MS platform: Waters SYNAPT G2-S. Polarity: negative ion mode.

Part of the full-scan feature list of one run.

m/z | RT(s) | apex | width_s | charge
314.907 | 307 | 6.8e2 | 99 | -
244.885 | 307 | 5.2e2 | 6 | -
678.791 | 307 | 3.6e2 | 10 | -
664.829 | 307 | 2.9e2 | 11 | -
344.873 | 307 | 2.6e2 | 8 | -
385.872 | 307 | 2.4e2 | 26 | -
297.901 | 307 | 2.0e2 | 8 | -
158.893 | 307 | 1.9e2 | 10 | -
261.888 | 307 | 1.8e2 | 9 | -
692.830 | 308 | 2.7e2 | 22 | -
858.806 | 308 | 2.3e2 | 30 | -
786.836 | 308 | 2.0e2 | 10 | -
311.933 | 308 | 1.9e2 | 11 | -
447.909 | 308 | 1.7e2 | 6 | -
582.841 | 308 | 1.6e2 | 15 | -
317.951 | 310 | 6.6e2 | 17 | -
284.931 | 310 | 5.7e2 | 9 | -
212.979 | 310 | 3.9e2 | 9 | -
358.874 | 310 | 2.7e2 | 23 | -
206.898 | 310 | 2.6e2 | 18 | -
634.790 | 310 | 2.5e2 | 12 | -
680.796 | 310 | 2.4e2 | 21 | -
746.777 | 310 | 2.0e2 | 6 | -
546.829 | 310 | 1.5e2 | 11 | -
208.960 | 311 | 4.7e2 | 13 | -
258.916 | 311 | 4.2e2 | 32 | -
494.909 | 311 | 3.5e2 | 20 | -
566.812 | 311 | 2.9e2 | 20 | -
290.884 | 311 | 2.9e2 | 19 | -
515.897 | 311 | 2.8e2 | 11 | -
365.887 | 311 | 2.6e2 | 19 | -
162.955 | 311 | 2.3e2 | 49 | -
322.862 | 311 | 1.7e2 | 16 | -
656.838 | 311 | 1.4e2 | 8 | -
256.908 | 312 | 4.4e2 | 17 | -
308.891 | 312 | 4.0e2 | 26 | -
156.895 | 312 | 3.4e2 | 58 | -
320.924 | 312 | 2.6e2 | 40 | -
336.854 | 312 | 2.4e2 | 12 | -
148.957 | 312 | 2.3e2 | 24 | -
210.950 | 312 | 2.2e2 | 15 | -
620.855 | 312 | 1.8e2 | 6 | -
227.038 | 313 | 6.4e2 | 9 | -
430.835 | 313 | 3.9e2 | 16 | -
436.877 | 313 | 3.3e2 | 28 | -
543.822 | 313 | 2.6e2 | 6 | -
528.822 | 313 | 2.4e2 | 12 | -
294.954 | 313 | 1.7e2 | 11 | -
744.772 | 313 | 1.5e2 | 11 | -
602.830 | 314 | 2.8e2 | 15 | -
476.843 | 314 | 2.7e2 | 18 | -
86.986 | 314 | 2.7e2 | 21 | -
484.880 | 314 | 2.7e2 | 12 | -
488.891 | 314 | 2.5e2 | 5 | -
489.798 | 314 | 2.4e2 | 34 | -
644.846 | 314 | 2.4e2 | 27 | -
242.873 | 314 | 2.0e2 | 17 | -
564.873 | 314 | 2.0e2 | 11 | -
722.826 | 315 | 4.5e2 | 15 | -
407.848 | 315 | 3.5e2 | 36 | -
280.967 | 315 | 3.2e2 | 11 | -
550.840 | 315 | 3.2e2 | 20 | -
475.839 | 315 | 3.0e2 | 10 | -
396.889 | 315 | 2.4e2 | 16 | -
458.877 | 315 | 2.2e2 | 17 | -
597.778 | 315 | 2.1e2 | 10 | -
530.863 | 315 | 1.7e2 | 22 | -
160.977 | 315 | 1.5e2 | 6 | -
196.921 | 316 | 3.5e2 | 18 | -
602.861 | 316 | 3.1e2 | 6 | -
754.798 | 316 | 3.0e2 | 39 | -
166.924 | 316 | 3.0e2 | 57 | -
589.900 | 316 | 2.8e2 | 21 | -
512.877 | 316 | 2.5e2 | 12 | -
626.872 | 316 | 2.3e2 | 25 | -
240.929 | 317 | 5.3e2 | 87 | -
534.841 | 317 | 5.0e2 | 25 | -
496.886 | 317 | 2.8e2 | 43 | -
812.795 | 317 | 2.3e2 | 16 | -
324.863 | 317 | 2.2e2 | 17 | -
533.831 | 317 | 1.7e2 | 10 | -
274.884 | 318 | 4.8e2 | 38 | -
332.879 | 318 | 3.0e2 | 32 | -
322.893 | 318 | 2.7e2 | 14 | -
460.836 | 318 | 2.5e2 | 19 | -
268.867 | 318 | 2.2e2 | 12 | -
702.785 | 318 | 2.1e2 | 9 | -
770.765 | 318 | 1.9e2 | 11 | -
564.936 | 318 | 1.6e2 | 11 | -
597.846 | 318 | 1.6e2 | 11 | -
288.953 | 318 | 1.3e2 | 4 | -
162.968 | 319 | 4.3e2 | 68 | -
376.904 | 319 | 4.0e2 | 29 | -
246.921 | 319 | 3.2e2 | 9 | -
324.897 | 319 | 3.0e2 | 23 | -
256.236 | 319 | 2.2e2 | 27 | -
180.912 | 319 | 1.8e2 | 15 | -
534.861 | 319 | 1.4e2 | 10 | -
240.870 | 320 | 4.6e2 | 14 | -
616.823 | 320 | 2.8e2 | 39 | -
173.082 | 322 | 5.2e2 | 8 | -
195.064 | 322 | 4.7e2 | 8 | -
576.861 | 322 | 3.8e2 | 45 | -
368.893 | 322 | 3.1e2 | 13 | -
263.052 | 322 | 2.6e2 | 9 | -
435.857 | 322 | 2.5e2 | 11 | -
94.981 | 322 | 2.2e2 | 11 | -
164.895 | 322 | 1.9e2 | 17 | -
342.871 | 323 | 2.7e2 | 28 | -
210.905 | 323 | 2.2e2 | 10 | -
670.843 | 323 | 2.2e2 | 12 | -
134.865 | 323 | 1.9e2 | 28 | -
583.879 | 323 | 1.4e2 | 9 | -
176.952 | 323 | 1.4e2 | 6 | -
534.878 | 324 | 3.3e2 | 7 | -
451.882 | 324 | 3.2e2 | 13 | -
498.823 | 324 | 2.5e2 | 65 | -
390.894 | 324 | 2.4e2 | 14 | -
322.888 | 324 | 2.3e2 | 14 | -
444.892 | 324 | 2.1e2 | 37 | -
716.802 | 324 | 1.7e2 | 11 | -
428.899 | 325 | 6.8e2 | 16 | -
458.884 | 325 | 3.5e2 | 13 | -
792.855 | 325 | 3.5e2 | 24 | -
254.925 | 325 | 3.0e2 | 10 | -
385.873 | 325 | 2.6e2 | 27 | -
526.874 | 325 | 2.3e2 | 15 | -
447.908 | 325 | 2.2e2 | 15 | -
556.857 | 325 | 2.0e2 | 18 | -
244.916 | 325 | 1.7e2 | 7 | -
565.806 | 325 | 1.5e2 | 10 | -
512.852 | 326 | 5.5e2 | 50 | -
392.883 | 326 | 5.0e2 | 31 | -
680.798 | 326 | 3.0e2 | 5 | -
624.845 | 326 | 2.5e2 | 9 | -
478.844 | 326 | 2.0e2 | 24 | -
519.872 | 326 | 2.0e2 | 6 | -
136.936 | 326 | 1.8e2 | 32 | -
380.922 | 326 | 1.6e2 | 8 | -
776.780 | 326 | 1.6e2 | 6 | -
474.831 | 326 | 1.4e2 | 15 | -
195.912 | 327 | 3.6e2 | 22 | -
279.856 | 327 | 3.3e2 | 26 | -
214.912 | 327 | 2.8e2 | 9 | -
610.804 | 327 | 2.4e2 | 7 | -
618.836 | 327 | 2.3e2 | 17 | -
410.856 | 327 | 1.9e2 | 7 | -
261.889 | 327 | 1.9e2 | 7 | -
400.868 | 327 | 1.9e2 | 8 | -
497.816 | 327 | 1.8e2 | 13 | -
120.938 | 327 | 1.6e2 | 10 | -
514.853 | 328 | 3.1e2 | 13 | -
890.771 | 328 | 2.0e2 | 14 | -
408.855 | 328 | 2.0e2 | 9 | -
602.861 | 329 | 3.8e2 | 10 | -
262.927 | 329 | 3.6e2 | 19 | -
430.834 | 329 | 2.8e2 | 12 | -
570.886 | 329 | 2.7e2 | 49 | -
664.830 | 329 | 1.9e2 | 12 | -
558.883 | 329 | 1.8e2 | 28 | -
286.969 | 329 | 1.7e2 | 17 | -
145.930 | 329 | 1.3e2 | 10 | -
612.810 | 330 | 3.1e2 | 31 | -
330.839 | 330 | 2.5e2 | 17 | -
318.951 | 330 | 2.2e2 | 27 | -
491.799 | 330 | 1.9e2 | 6 | -
536.838 | 330 | 1.8e2 | 15 | -
264.855 | 330 | 1.8e2 | 7 | -
525.889 | 330 | 1.7e2 | 11 | -
488.869 | 330 | 1.4e2 | 10 | -
162.893 | 331 | 4.8e2 | 6 | -
376.878 | 331 | 3.4e2 | 15 | -
311.933 | 331 | 2.9e2 | 47 | -
700.770 | 331 | 2.4e2 | 17 | -
796.824 | 331 | 2.3e2 | 13 | -
592.862 | 331 | 2.2e2 | 6 | -
173.081 | 332 | 4.7e2 | 11 | -
252.938 | 332 | 2.8e2 | 28 | -
562.898 | 332 | 2.7e2 | 7 | -
822.783 | 332 | 2.6e2 | 16 | -
250.965 | 332 | 2.3e2 | 16 | -
344.934 | 332 | 2.1e2 | 17 | -
99.926 | 332 | 1.9e2 | 11 | -
528.826 | 332 | 1.6e2 | 20 | -
664.799 | 332 | 1.6e2 | 14 | -
150.938 | 334 | 3.6e2 | 11 | -
648.825 | 334 | 3.2e2 | 47 | -
365.887 | 334 | 2.5e2 | 18 | -
216.944 | 334 | 2.4e2 | 31 | -
300.911 | 334 | 2.3e2 | 10 | -
646.854 | 334 | 2.3e2 | 35 | -
548.835 | 334 | 2.2e2 | 18 | -
412.863 | 334 | 2.1e2 | 18 | -
262.852 | 334 | 1.9e2 | 11 | -
608.835 | 334 | 1.7e2 | 9 | -
583.882 | 334 | 1.5e2 | 11 | -
756.803 | 334 | 1.3e2 | 6 | -
508.841 | 335 | 3.8e2 | 13 | -
728.772 | 335 | 2.0e2 | 11 | -
746.774 | 335 | 1.9e2 | 8 | -
400.864 | 335 | 1.9e2 | 10 | -
670.848 | 335 | 1.9e2 | 25 | -
557.790 | 335 | 1.9e2 | 8 | -
542.819 | 335 | 1.8e2 | 13 | -
286.843 | 335 | 1.6e2 | 12 | -
330.914 | 336 | 6.8e2 | 48 | -
550.842 | 336 | 3.7e2 | 10 | -
417.843 | 336 | 2.7e2 | 9 | -
512.875 | 336 | 2.1e2 | 8 | -
246.937 | 336 | 1.7e2 | 16 | -
672.855 | 336 | 1.5e2 | 11 | -
175.959 | 337 | 5.8e2 | 70 | -
578.866 | 337 | 4.6e2 | 32 | -
372.899 | 337 | 3.6e2 | 14 | -
460.837 | 337 | 2.9e2 | 41 | -
354.923 | 337 | 2.3e2 | 39 | -
484.879 | 337 | 2.2e2 | 17 | -
341.868 | 337 | 2.0e2 | 14 | -
436.874 | 337 | 2.0e2 | 27 | -
482.851 | 337 | 1.9e2 | 11 | -
274.884 | 338 | 5.8e2 | 24 | -
618.825 | 338 | 4.3e2 | 12 | -
502.893 | 338 | 4.3e2 | 18 | -
268.867 | 338 | 2.1e2 | 48 | -
165.903 | 338 | 1.7e2 | 13 | -
316.873 | 338 | 1.5e2 | 8 | -
602.826 | 339 | 3.8e2 | 37 | -
496.886 | 339 | 3.3e2 | 14 | -
308.890 | 339 | 2.8e2 | 19 | -
210.904 | 339 | 2.6e2 | 17 | -
151.923 | 339 | 2.5e2 | 46 | -
744.810 | 339 | 2.2e2 | 14 | -
446.870 | 339 | 2.2e2 | 7 | -
349.851 | 339 | 1.5e2 | 7 | -
210.949 | 339 | 1.5e2 | 10 | -
386.940 | 339 | 1.4e2 | 12 | -
476.838 | 340 | 3.1e2 | 30 | -
582.846 | 340 | 2.6e2 | 14 | -
332.921 | 340 | 1.9e2 | 7 | -
194.939 | 340 | 1.9e2 | 12 | -
864.818 | 340 | 1.7e2 | 11 | -
234.921 | 340 | 1.7e2 | 7 | -
576.829 | 340 | 1.6e2 | 6 | -
243.947 | 341 | 4.4e2 | 26 | -
232.915 | 341 | 3.0e2 | 21 | -
128.035 | 341 | 1.6e2 | 11 | -
244.887 | 342 | 4.0e2 | 46 | -
494.909 | 342 | 3.0e2 | 27 | -
436.878 | 342 | 2.7e2 | 8 | -
678.794 | 342 | 2.3e2 | 12 | -
708.801 | 342 | 2.2e2 | 7 | -
630.885 | 342 | 2.2e2 | 19 | -
94.981 | 342 | 1.6e2 | 14 | -
444.864 | 343 | 5.5e2 | 25 | -
308.098 | 343 | 4.4e2 | 11 | -
340.868 | 343 | 3.4e2 | 27 | -
475.835 | 343 | 2.9e2 | 49 | -
324.897 | 343 | 2.7e2 | 15 | -
120.937 | 343 | 1.6e2 | 8 | -
440.890 | 344 | 5.3e2 | 9 | -
453.924 | 344 | 4.7e2 | 23 | -
686.814 | 344 | 4.1e2 | 9 | -
556.879 | 344 | 2.6e2 | 17 | -
254.927 | 344 | 2.5e2 | 11 | -
192.929 | 344 | 2.0e2 | 12 | -
212.980 | 344 | 1.8e2 | 15 | -
546.826 | 344 | 1.6e2 | 6 | -
261.847 | 344 | 1.5e2 | 11 | -
370.886 | 344 | 1.4e2 | 7 | -
178.933 | 346 | 6.0e2 | 47 | -
385.938 | 346 | 4.7e2 | 23 | -
790.815 | 346 | 4.3e2 | 28 | -
218.982 | 346 | 3.4e2 | 39 | -
322.893 | 346 | 2.5e2 | 19 | -
566.816 | 346 | 2.4e2 | 18 | -
822.786 | 346 | 2.4e2 | 25 | -
322.914 | 346 | 2.2e2 | 21 | -
540.816 | 346 | 1.6e2 | 15 | -
172.958 | 347 | 7.1e2 | 97 | -
442.892 | 347 | 5.4e2 | 111 | -
510.879 | 347 | 5.1e2 | 5 | -
234.871 | 347 | 2.3e2 | 13 | -
858.803 | 347 | 2.0e2 | 26 | -
320.922 | 347 | 1.9e2 | 11 | -
565.803 | 347 | 1.8e2 | 17 | -
558.881 | 347 | 1.7e2 | 10 | -
676.824 | 347 | 1.5e2 | 10 | -
533.832 | 347 | 1.4e2 | 12 | -
367.862 | 347 | 1.4e2 | 11 | -
610.805 | 348 | 2.7e2 | 34 | -
410.858 | 348 | 1.7e2 | 24 | -
298.929 | 348 | 1.6e2 | 7 | -
206.897 | 349 | 3.4e2 | 41 | -
519.873 | 349 | 3.1e2 | 13 | -
390.884 | 349 | 2.8e2 | 15 | -
262.852 | 349 | 2.7e2 | 14 | -
504.862 | 349 | 2.7e2 | 21 | -
224.999 | 349 | 1.9e2 | 21 | -
530.860 | 349 | 1.4e2 | 16 | -
118.967 | 350 | 3.7e2 | 67 | -
117.929 | 350 | 2.5e2 | 18 | -
480.849 | 350 | 2.5e2 | 9 | -
186.939 | 350 | 2.1e2 | 10 | -
452.885 | 350 | 1.6e2 | 6 | -
195.913 | 351 | 3.7e2 | 25 | -
114.989 | 351 | 3.6e2 | 30 | -
792.863 | 351 | 3.3e2 | 7 | -
360.972 | 351 | 2.2e2 | 16 | -
239.870 | 351 | 2.1e2 | 19 | -
244.880 | 351 | 2.0e2 | 11 | -
702.781 | 351 | 2.0e2 | 18 | -
624.867 | 351 | 1.9e2 | 10 | -
489.798 | 351 | 1.6e2 | 10 | -
164.927 | 352 | 7.1e2 | 168 | -
374.905 | 352 | 6.5e2 | 110 | -
587.857 | 352 | 2.8e2 | 21 | -
490.898 | 352 | 2.4e2 | 18 | -
507.807 | 352 | 2.3e2 | 17 | -
626.873 | 352 | 2.1e2 | 20 | -
386.939 | 352 | 2.0e2 | 12 | -
540.853 | 352 | 1.7e2 | 8 | -
175.960 | 353 | 6.0e2 | 69 | -
322.904 | 353 | 3.7e2 | 11 | -
416.894 | 353 | 3.4e2 | 14 | -
407.849 | 353 | 3.1e2 | 22 | -
664.837 | 353 | 2.6e2 | 22 | -
646.854 | 353 | 2.5e2 | 24 | -
536.881 | 353 | 2.4e2 | 54 | -
242.873 | 353 | 2.2e2 | 26 | -
596.810 | 353 | 2.2e2 | 19 | -
164.896 | 353 | 2.0e2 | 21 | -
558.789 | 353 | 1.6e2 | 12 | -
399.834 | 353 | 1.5e2 | 15 | -
666.840 | 353 | 1.3e2 | 7 | -
589.900 | 354 | 3.3e2 | 9 | -
602.860 | 354 | 2.8e2 | 18 | -
604.868 | 354 | 2.6e2 | 82 | -
87.009 | 354 | 1.4e2 | 9 | -
722.830 | 355 | 3.9e2 | 59 | -
352.918 | 355 | 3.9e2 | 31 | -
372.899 | 355 | 3.7e2 | 10 | -
376.881 | 355 | 3.4e2 | 27 | -
430.838 | 355 | 3.4e2 | 19 | -
89.024 | 355 | 3.3e2 | 43 | -
157.087 | 355 | 3.0e2 | 16 | -
276.946 | 355 | 3.0e2 | 14 | -
684.807 | 355 | 2.8e2 | 14 | -
634.800 | 355 | 2.8e2 | 17 | -
229.941 | 356 | 1.9e2 | 14 | -
828.797 | 356 | 1.5e2 | 25 | -
376.084 | 356 | 1.4e2 | 8 | -
482.853 | 358 | 4.0e2 | 7 | -
385.873 | 358 | 2.7e2 | 22 | -
151.923 | 358 | 2.3e2 | 35 | -
744.812 | 358 | 1.8e2 | 6 | -
548.835 | 358 | 1.6e2 | 7 | -
254.907 | 359 | 3.5e2 | 53 | -
308.890 | 359 | 3.2e2 | 15 | -
317.879 | 359 | 2.4e2 | 48 | -
608.842 | 359 | 2.3e2 | 22 | -
322.893 | 359 | 2.3e2 | 6 | -
664.826 | 359 | 2.2e2 | 6 | -
526.860 | 359 | 2.0e2 | 11 | -
210.905 | 359 | 2.0e2 | 17 | -
286.936 | 359 | 1.9e2 | 8 | -
361.913 | 359 | 1.7e2 | 15 | -
444.866 | 360 | 5.2e2 | 35 | -
376.904 | 360 | 4.5e2 | 36 | -
102.972 | 360 | 4.4e2 | 9 | -
323.219 | 360 | 3.4e2 | 11 | -
176.961 | 360 | 2.8e2 | 9 | -
246.922 | 360 | 2.4e2 | 14 | -
290.883 | 360 | 2.2e2 | 20 | -
468.894 | 360 | 2.1e2 | 29 | -
158.894 | 360 | 1.8e2 | 14 | -
458.860 | 360 | 1.5e2 | 10 | -
249.964 | 361 | 6.4e2 | 71 | -
351.248 | 361 | 2.4e2 | 14 | -
329.872 | 361 | 2.3e2 | 18 | -
349.851 | 361 | 2.0e2 | 17 | -
129.976 | 361 | 1.8e2 | 13 | -
644.849 | 361 | 1.7e2 | 15 | -
770.775 | 361 | 1.7e2 | 9 | -
282.935 | 361 | 1.6e2 | 11 | -
417.844 | 361 | 1.3e2 | 13 | -
792.856 | 362 | 2.6e2 | 15 | -
99.926 | 362 | 2.2e2 | 17 | -
564.865 | 362 | 1.8e2 | 8 | -
633.788 | 362 | 1.7e2 | 9 | -
176.930 | 363 | 4.3e2 | 6 | -
162.955 | 363 | 3.1e2 | 20 | -
670.809 | 363 | 3.0e2 | 30 | -
254.927 | 363 | 2.6e2 | 15 | -
226.965 | 363 | 2.4e2 | 62 | -
344.874 | 363 | 2.4e2 | 19 | -
258.918 | 363 | 2.4e2 | 22 | -
173.082 | 363 | 1.9e2 | 12 | -
332.922 | 363 | 1.6e2 | 9 | -
137.024 | 364 | 5.0e2 | 22 | -
167.918 | 364 | 2.9e2 | 13 | -
